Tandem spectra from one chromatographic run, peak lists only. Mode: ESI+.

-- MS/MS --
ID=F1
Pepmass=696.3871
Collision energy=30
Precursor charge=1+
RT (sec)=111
No.	Product m/z	norm. int.
1	86.096	5
2	157.886	1
3	184.073	100
4	185.077	2
5	317.211	1
6	516.028	1
7	696.393	3

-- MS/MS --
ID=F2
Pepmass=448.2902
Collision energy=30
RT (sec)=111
No.	Product m/z	norm. int.
1	88.112	100
2	97.064	24
3	99.044	40
4	323.916	26

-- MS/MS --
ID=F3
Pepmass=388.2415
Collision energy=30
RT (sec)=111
No.	Product m/z	norm. int.
1	65.172	25
2	88.112	100
3	106.181	25
4	184.170	42
5	218.717	22

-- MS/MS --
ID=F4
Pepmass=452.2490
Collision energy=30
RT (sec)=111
No.	Product m/z	norm. int.
1	88.112	47
2	119.086	100
3	135.079	30
4	138.985	30
5	209.955	33
6	281.929	31

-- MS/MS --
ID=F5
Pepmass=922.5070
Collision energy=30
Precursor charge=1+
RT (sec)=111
No.	Product m/z	norm. int.
1	104.107	3
2	184.073	100
3	185.076	2
4	278.915	2
5	281.852	2
6	447.337	2
7	450.677	2
8	743.438	2

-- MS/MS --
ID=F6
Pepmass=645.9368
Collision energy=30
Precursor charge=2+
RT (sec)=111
No.	Product m/z	norm. int.
1	140.144	15
2	184.074	27
3	184.170	14
4	202.108	10
5	284.189	8
6	336.113	7
7	341.243	15
8	375.768	18
9	454.306	8
10	476.319	17
11	476.816	8
12	485.283	9
13	495.344	7
14	505.228	10
15	645.938	100
16	824.523	10
17	868.553	11
18	1107.715	14

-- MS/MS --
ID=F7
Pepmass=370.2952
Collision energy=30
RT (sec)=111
No.	Product m/z	norm. int.
1	59.408	53
2	88.112	85
3	93.528	43
4	102.377	42
5	110.445	40
6	151.293	53
7	165.529	39
8	202.432	42
9	253.215	52
10	258.616	42
11	268.262	100

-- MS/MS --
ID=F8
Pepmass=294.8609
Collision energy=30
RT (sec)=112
No.	Product m/z	norm. int.
1	62.035	60
2	62.060	100
3	135.117	80
4	277.217	97

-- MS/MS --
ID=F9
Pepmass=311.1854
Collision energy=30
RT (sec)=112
No.	Product m/z	norm. int.
1	62.767	88
2	77.451	92
3	139.360	98
4	180.082	99
5	266.046	100

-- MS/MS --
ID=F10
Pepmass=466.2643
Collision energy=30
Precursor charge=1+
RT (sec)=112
No.	Product m/z	norm. int.
1	84.571	57
2	88.112	100
3	381.381	73

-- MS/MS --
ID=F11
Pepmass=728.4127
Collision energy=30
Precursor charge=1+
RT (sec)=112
No.	Product m/z	norm. int.
1	86.097	4
2	109.935	3
3	184.073	100
4	194.196	4
5	432.417	4

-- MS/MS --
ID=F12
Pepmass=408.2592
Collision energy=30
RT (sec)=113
No.	Product m/z	norm. int.
1	80.035	50
2	97.065	100
3	101.060	71
4	115.076	56
5	131.069	55
6	184.074	56

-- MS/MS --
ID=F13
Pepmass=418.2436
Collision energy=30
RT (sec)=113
No.	Product m/z	norm. int.
1	60.081	37
2	88.112	100
3	97.065	39
4	114.950	37
5	123.080	57

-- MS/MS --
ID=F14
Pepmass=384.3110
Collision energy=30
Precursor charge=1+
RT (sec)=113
No.	Product m/z	norm. int.
1	54.936	38
2	62.036	46
3	81.016	45
4	85.011	40
5	85.029	100
6	88.112	91
7	99.988	46
8	113.097	54
9	218.259	43
10	384.314	61

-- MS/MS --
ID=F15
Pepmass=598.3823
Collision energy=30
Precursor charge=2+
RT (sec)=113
No.	Product m/z	norm. int.
1	141.080	9
2	181.734	10
3	202.107	14
4	246.133	44
5	284.187	12
6	328.212	14
7	375.765	13
8	385.263	9
9	476.315	35
10	476.823	11
11	485.285	12
12	498.660	9
13	598.384	100
14	853.744	9
15	868.560	16
16	1012.591	21
17	1013.582	11
18	1192.313	12

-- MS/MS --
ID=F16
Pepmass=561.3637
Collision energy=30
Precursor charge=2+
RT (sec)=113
No.	Product m/z	norm. int.
1	123.117	26
2	140.143	18
3	166.159	12
4	202.107	34
5	216.123	46
6	298.201	22
7	312.715	53
8	313.215	13
9	325.723	11
10	341.242	20
11	353.754	15
12	454.303	19
13	485.286	17
14	495.342	18
15	495.845	11
16	561.364	100
17	824.523	24
18	825.533	12

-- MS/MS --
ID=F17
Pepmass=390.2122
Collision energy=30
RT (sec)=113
No.	Product m/z	norm. int.
1	60.977	49
2	88.112	100
3	94.996	58
4	132.827	49
5	169.087	64
6	237.732	50
7	272.085	52
8	374.128	60

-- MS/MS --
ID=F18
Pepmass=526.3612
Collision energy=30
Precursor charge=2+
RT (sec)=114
No.	Product m/z	norm. int.
1	123.117	7
2	133.086	19
3	184.169	10
4	202.107	8
5	284.682	11
6	302.195	5
7	325.722	7
8	334.729	25
9	375.767	31
10	376.269	15
11	476.320	29
12	476.815	12
13	526.362	100
14	718.572	6
15	868.548	8

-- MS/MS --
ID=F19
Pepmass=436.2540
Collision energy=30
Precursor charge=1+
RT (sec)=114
No.	Product m/z	norm. int.
1	99.044	87
2	104.638	77
3	113.060	100
4	118.657	77
5	151.583	76
6	178.575	68
7	283.982	76

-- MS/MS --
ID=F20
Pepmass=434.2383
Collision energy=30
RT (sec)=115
No.	Product m/z	norm. int.
1	57.945	34
2	79.062	41
3	88.112	54
4	89.030	33
5	98.993	40
6	99.044	38
7	119.085	100
8	210.978	36
9	238.777	31

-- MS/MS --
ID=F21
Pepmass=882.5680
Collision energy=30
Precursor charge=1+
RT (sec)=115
No.	Product m/z	norm. int.
1	123.117	6
2	129.080	3
3	166.159	5
4	184.073	100
5	184.169	21
6	185.076	5
7	202.108	6
8	216.123	9
9	285.182	8
10	298.202	10
11	385.273	3
12	467.346	5
13	499.301	8
14	581.386	3
15	668.455	5
16	692.448	3
17	782.491	6
18	882.566	46

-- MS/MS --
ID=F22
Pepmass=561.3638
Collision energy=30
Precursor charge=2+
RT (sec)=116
No.	Product m/z	norm. int.
1	123.117	69
2	140.144	54
3	166.159	38
4	184.073	25
5	202.108	78
6	216.124	64
7	284.187	30
8	298.200	36
9	312.715	78
10	313.215	100
11	313.718	26
12	341.244	32
13	354.258	49
14	432.784	20
15	454.806	55
16	495.843	31
17	562.868	20
18	825.533	54

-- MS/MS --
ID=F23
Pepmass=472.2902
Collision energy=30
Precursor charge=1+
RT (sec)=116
No.	Product m/z	norm. int.
1	59.060	100
2	88.112	83
3	216.124	58
4	221.968	61

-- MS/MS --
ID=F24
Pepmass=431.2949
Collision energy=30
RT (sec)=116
No.	Product m/z	norm. int.
1	59.061	29
2	88.112	66
3	102.091	62
4	119.085	72
5	123.117	100
6	171.127	47
7	202.108	94
8	212.162	38
9	284.186	38
10	312.715	36
11	334.727	53

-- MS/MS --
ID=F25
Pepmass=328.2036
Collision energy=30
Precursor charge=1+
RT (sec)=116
No.	Product m/z	norm. int.
1	69.467	9
2	100.765	7
3	130.583	8
4	174.032	28
5	230.094	100
6	286.158	7

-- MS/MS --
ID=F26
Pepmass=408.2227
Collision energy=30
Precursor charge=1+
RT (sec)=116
No.	Product m/z	norm. int.
1	88.112	61
2	97.065	100
3	101.059	80
4	113.060	70
5	276.796	66

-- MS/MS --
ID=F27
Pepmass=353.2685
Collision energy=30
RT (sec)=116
No.	Product m/z	norm. int.
1	84.080	59
2	88.112	100
3	89.059	53
4	109.101	66
5	121.101	58
6	123.080	93
7	123.117	65
8	248.721	47

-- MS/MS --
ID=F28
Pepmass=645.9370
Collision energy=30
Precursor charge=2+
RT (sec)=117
No.	Product m/z	norm. int.
1	140.143	11
2	166.159	7
3	184.073	23
4	184.169	16
5	202.107	13
6	325.722	6
7	334.728	8
8	341.240	13
9	375.766	11
10	423.320	7
11	476.315	19
12	476.817	11
13	485.284	6
14	495.343	11
15	517.860	7
16	595.894	7
17	645.937	100
18	868.557	11

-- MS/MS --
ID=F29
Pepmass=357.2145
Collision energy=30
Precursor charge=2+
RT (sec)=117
No.	Product m/z	norm. int.
1	81.070	8
2	88.112	11
3	95.085	7
4	115.039	6
5	123.117	41
6	143.094	21
7	159.065	26
8	176.092	8
9	184.134	13
10	202.107	19
11	216.123	100
12	250.154	56
13	250.657	17
14	324.218	7
15	357.212	15
16	416.230	33
17	417.230	8
18	459.271	6

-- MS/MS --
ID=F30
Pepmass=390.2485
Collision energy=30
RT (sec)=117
No.	Product m/z	norm. int.
1	50.075	64
2	66.961	86
3	88.112	100
4	88.976	71
5	123.080	94
6	169.087	98

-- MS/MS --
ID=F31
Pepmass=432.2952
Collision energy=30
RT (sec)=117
No.	Product m/z	norm. int.
1	88.112	43
2	119.085	100
3	135.080	27
4	289.229	10

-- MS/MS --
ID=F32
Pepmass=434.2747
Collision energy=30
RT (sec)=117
No.	Product m/z	norm. int.
1	74.096	35
2	97.065	48
3	115.039	40
4	119.086	100
5	123.081	45
6	167.890	36
7	180.141	35
8	346.362	36

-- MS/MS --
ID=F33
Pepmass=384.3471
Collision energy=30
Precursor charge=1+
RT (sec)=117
No.	Product m/z	norm. int.
1	88.111	100
2	147.073	51
3	238.180	48
4	384.343	52

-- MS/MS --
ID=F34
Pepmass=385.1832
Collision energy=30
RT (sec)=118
No.	Product m/z	norm. int.
1	88.112	100
2	97.065	88
3	175.885	64

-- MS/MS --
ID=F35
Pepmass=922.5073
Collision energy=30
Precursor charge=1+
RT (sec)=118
No.	Product m/z	norm. int.
1	117.045	2
2	125.001	2
3	184.073	100
4	185.076	2
5	329.672	1
6	339.720	1

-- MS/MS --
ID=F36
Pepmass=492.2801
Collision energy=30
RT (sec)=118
No.	Product m/z	norm. int.
1	88.112	54
2	97.064	64
3	99.044	67
4	123.117	75
5	202.108	65
6	236.845	56
7	336.850	58
8	363.173	100

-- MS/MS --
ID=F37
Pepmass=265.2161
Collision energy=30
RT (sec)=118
No.	Product m/z	norm. int.
1	69.070	88
2	88.961	61
3	135.992	64
4	137.132	99
5	245.061	87
6	265.218	100

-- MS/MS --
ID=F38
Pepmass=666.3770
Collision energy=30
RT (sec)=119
No.	Product m/z	norm. int.
1	86.096	3
2	184.073	100
3	185.076	2
4	198.146	2
5	304.065	2
6	328.024	2
7	477.067	2
8	624.872	2

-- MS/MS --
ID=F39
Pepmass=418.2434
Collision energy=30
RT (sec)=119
No.	Product m/z	norm. int.
1	80.096	95
2	88.112	100
3	94.839	86
4	115.817	63
5	149.592	82
6	263.665	80
7	367.586	72
8	372.314	75

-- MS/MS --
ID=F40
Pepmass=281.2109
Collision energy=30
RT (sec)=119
No.	Product m/z	norm. int.
1	104.992	100
2	123.081	25
3	149.024	33
4	150.027	54
5	151.028	85
6	265.878	17

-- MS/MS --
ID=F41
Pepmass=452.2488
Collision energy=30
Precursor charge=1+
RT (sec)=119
No.	Product m/z	norm. int.
1	88.112	93
2	99.044	97
3	123.080	100
4	417.278	91

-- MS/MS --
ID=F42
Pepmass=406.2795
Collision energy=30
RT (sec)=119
No.	Product m/z	norm. int.
1	88.040	67
2	88.112	100
3	144.103	100
4	234.729	70

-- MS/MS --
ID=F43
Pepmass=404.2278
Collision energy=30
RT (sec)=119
No.	Product m/z	norm. int.
1	74.058	41
2	80.266	45
3	88.112	100
4	98.689	42
5	102.092	51
6	102.343	47

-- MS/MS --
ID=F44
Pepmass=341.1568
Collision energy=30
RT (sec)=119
No.	Product m/z	norm. int.
1	97.064	79
2	109.101	79
3	121.101	77
4	127.112	77
5	135.117	99
6	341.158	100

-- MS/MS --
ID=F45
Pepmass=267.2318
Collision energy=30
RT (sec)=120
No.	Product m/z	norm. int.
1	98.984	100
2	109.065	1
3	109.101	2
4	113.059	2
5	123.116	1
6	137.133	1
7	155.047	12
8	181.159	1
9	191.180	1
10	211.109	1

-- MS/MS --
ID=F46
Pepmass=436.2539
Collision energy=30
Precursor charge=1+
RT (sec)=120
No.	Product m/z	norm. int.
1	55.791	82
2	56.203	89
3	61.294	85
4	61.395	100
5	97.293	90
6	109.201	95
7	114.234	91
8	115.204	97
9	125.306	93
10	129.236	86
11	131.120	76
12	139.702	83
13	142.068	91
14	153.612	86
15	159.325	85

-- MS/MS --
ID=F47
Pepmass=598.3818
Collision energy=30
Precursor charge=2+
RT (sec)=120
No.	Product m/z	norm. int.
1	202.107	23
2	246.133	60
3	315.322	10
4	328.212	10
5	375.768	29
6	476.316	49
7	476.818	20
8	529.310	12
9	585.380	14
10	598.385	100
11	868.559	26
12	869.546	13
13	1012.599	23
14	1013.589	19

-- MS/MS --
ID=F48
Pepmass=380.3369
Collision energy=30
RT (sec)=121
No.	Product m/z	norm. int.
1	62.019	39
2	89.060	100
3	97.064	47
4	102.128	38
5	136.860	37
6	265.017	38
7	369.114	33

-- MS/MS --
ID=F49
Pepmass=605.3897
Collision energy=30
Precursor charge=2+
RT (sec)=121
No.	Product m/z	norm. int.
1	166.156	12
2	184.073	53
3	216.123	37
4	239.323	12
5	251.977	10
6	260.150	10
7	284.185	12
8	356.740	30
9	397.781	15
10	498.328	25
11	553.573	12
12	567.366	22
13	605.397	100
14	1026.605	21

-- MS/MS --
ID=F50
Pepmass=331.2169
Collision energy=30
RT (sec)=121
No.	Product m/z	norm. int.
1	50.069	9
2	52.060	10
3	59.060	11
4	101.060	12
5	111.045	11
6	123.892	11
7	129.055	24
8	201.114	11
9	331.218	100

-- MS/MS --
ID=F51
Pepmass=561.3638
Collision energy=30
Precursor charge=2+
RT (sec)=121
No.	Product m/z	norm. int.
1	123.117	30
2	140.143	18
3	166.159	14
4	202.107	24
5	216.123	43
6	284.186	12
7	298.201	27
8	312.714	58
9	313.216	14
10	325.724	14
11	341.244	21
12	353.753	24
13	454.304	15
14	495.345	15
15	495.845	12
16	541.346	16
17	561.364	100
18	824.528	18

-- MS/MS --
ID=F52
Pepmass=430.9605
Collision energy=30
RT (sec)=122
No.	Product m/z	norm. int.
1	58.065	40
2	59.060	44
3	88.112	72
4	90.048	27
5	102.091	45
6	102.127	37
7	123.081	35
8	123.117	100
9	133.931	26
10	171.875	30
11	202.107	75
12	284.187	32
13	312.717	43

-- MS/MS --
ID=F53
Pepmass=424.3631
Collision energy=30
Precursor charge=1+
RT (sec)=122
No.	Product m/z	norm. int.
1	57.251	24
2	89.060	100
3	101.830	21
4	116.692	21
5	133.086	57

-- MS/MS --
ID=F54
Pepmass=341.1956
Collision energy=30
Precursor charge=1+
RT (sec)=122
No.	Product m/z	norm. int.
1	111.080	68
2	123.080	65
3	183.062	100
4	198.908	57

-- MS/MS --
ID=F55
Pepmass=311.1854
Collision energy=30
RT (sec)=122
No.	Product m/z	norm. int.
1	97.101	86
2	109.101	98
3	123.041	100
4	145.159	94

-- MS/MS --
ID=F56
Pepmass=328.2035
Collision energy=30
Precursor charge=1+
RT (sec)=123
No.	Product m/z	norm. int.
1	79.784	9
2	89.205	7
3	99.215	8
4	174.031	34
5	230.093	100
6	286.157	10

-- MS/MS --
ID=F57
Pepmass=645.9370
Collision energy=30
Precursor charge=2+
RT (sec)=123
No.	Product m/z	norm. int.
1	140.143	8
2	166.160	6
3	184.073	27
4	184.171	12
5	202.107	10
6	334.729	7
7	341.243	18
8	375.768	11
9	423.322	7
10	476.313	16
11	476.816	6
12	495.347	9
13	495.845	6
14	517.357	14
15	517.855	6
16	595.894	9
17	645.937	100
18	868.559	10

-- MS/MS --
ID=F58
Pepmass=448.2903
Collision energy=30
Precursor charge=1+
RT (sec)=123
No.	Product m/z	norm. int.
1	85.028	100
2	88.112	53
3	92.104	26
4	113.059	31
5	123.080	27
6	146.853	25

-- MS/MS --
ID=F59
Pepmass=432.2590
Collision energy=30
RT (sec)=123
No.	Product m/z	norm. int.
1	88.112	47
2	107.899	12
3	119.085	100
4	135.081	43

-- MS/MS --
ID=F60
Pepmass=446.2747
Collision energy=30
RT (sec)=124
No.	Product m/z	norm. int.
1	53.027	40
2	88.112	100
3	97.065	61
4	123.080	63

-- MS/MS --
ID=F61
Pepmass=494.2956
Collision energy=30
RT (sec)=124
No.	Product m/z	norm. int.
1	54.073	2
2	102.091	4
3	123.117	3
4	184.052	5
5	184.073	100
6	185.074	3

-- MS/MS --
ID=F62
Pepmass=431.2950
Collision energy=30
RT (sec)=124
No.	Product m/z	norm. int.
1	88.112	66
2	102.092	57
3	123.116	95
4	202.107	100
5	312.713	78

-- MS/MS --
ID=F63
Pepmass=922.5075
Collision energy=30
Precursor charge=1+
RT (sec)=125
No.	Product m/z	norm. int.
1	184.073	100
2	185.078	3
3	223.195	2
4	316.150	1
5	363.986	2

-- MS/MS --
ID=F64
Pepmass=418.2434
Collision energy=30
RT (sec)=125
No.	Product m/z	norm. int.
1	59.060	50
2	67.043	57
3	88.112	100
4	165.164	61

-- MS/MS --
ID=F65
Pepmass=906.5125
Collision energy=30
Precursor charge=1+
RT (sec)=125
No.	Product m/z	norm. int.
1	124.999	2
2	125.903	1
3	184.073	100
4	185.077	3
5	853.027	1

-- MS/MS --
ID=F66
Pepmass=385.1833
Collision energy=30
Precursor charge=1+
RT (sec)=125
No.	Product m/z	norm. int.
1	59.060	55
2	123.042	100
3	140.983	45
4	379.066	50

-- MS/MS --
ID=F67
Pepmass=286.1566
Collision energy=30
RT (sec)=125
No.	Product m/z	norm. int.
1	91.617	14
2	268.263	100

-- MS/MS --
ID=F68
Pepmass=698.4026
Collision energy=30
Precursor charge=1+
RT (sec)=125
No.	Product m/z	norm. int.
1	86.096	3
2	96.865	2
3	125.000	2
4	135.109	2
5	184.073	100
6	185.076	3
7	339.405	2
8	423.839	2
9	572.825	2

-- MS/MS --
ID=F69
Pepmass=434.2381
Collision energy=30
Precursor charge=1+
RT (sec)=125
No.	Product m/z	norm. int.
1	54.120	100
2	88.366	89
3	102.559	87
4	123.523	87
5	125.877	87
6	273.156	90

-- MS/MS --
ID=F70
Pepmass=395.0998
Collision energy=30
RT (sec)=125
No.	Product m/z	norm. int.
1	105.033	100
2	106.142	29
3	109.101	55
4	114.134	29
5	126.941	28
6	149.024	52
7	238.984	75
8	256.995	72
9	264.964	74
10	282.974	84

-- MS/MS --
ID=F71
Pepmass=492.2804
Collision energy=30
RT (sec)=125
No.	Product m/z	norm. int.
1	56.938	36
2	88.112	38
3	95.113	33
4	97.065	54
5	101.059	40
6	195.888	36
7	332.051	38
8	363.175	100
9	473.074	39

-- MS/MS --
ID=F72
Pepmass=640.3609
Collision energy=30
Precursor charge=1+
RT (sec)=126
No.	Product m/z	norm. int.
1	86.096	3
2	184.073	100
3	292.813	1
4	409.374	1

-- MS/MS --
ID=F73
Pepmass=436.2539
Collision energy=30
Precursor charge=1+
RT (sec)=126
No.	Product m/z	norm. int.
1	97.064	100
2	99.044	67
3	255.873	58
4	418.968	61

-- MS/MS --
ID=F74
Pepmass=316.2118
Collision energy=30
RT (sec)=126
No.	Product m/z	norm. int.
1	102.091	80
2	111.044	48
3	113.060	27
4	116.107	36
5	123.116	34
6	134.118	35
7	149.083	22
8	216.122	25
9	254.156	21
10	263.167	22
11	263.203	22
12	298.276	34
13	316.209	100

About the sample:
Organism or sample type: Caenorhabditis elegans
Mass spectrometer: Thermo Orbitrap ID-X Tribrid
Sample: time: day 1 adult; method: positive mode lipidomics, C18; material: whole worms (day 1 adults); medium: NGM plates with OP50, 51 mM NaCl; genotype: osm-8(dr170) ptr-23(dr180) double mutant; sample source: C.Elegans tissue
Title: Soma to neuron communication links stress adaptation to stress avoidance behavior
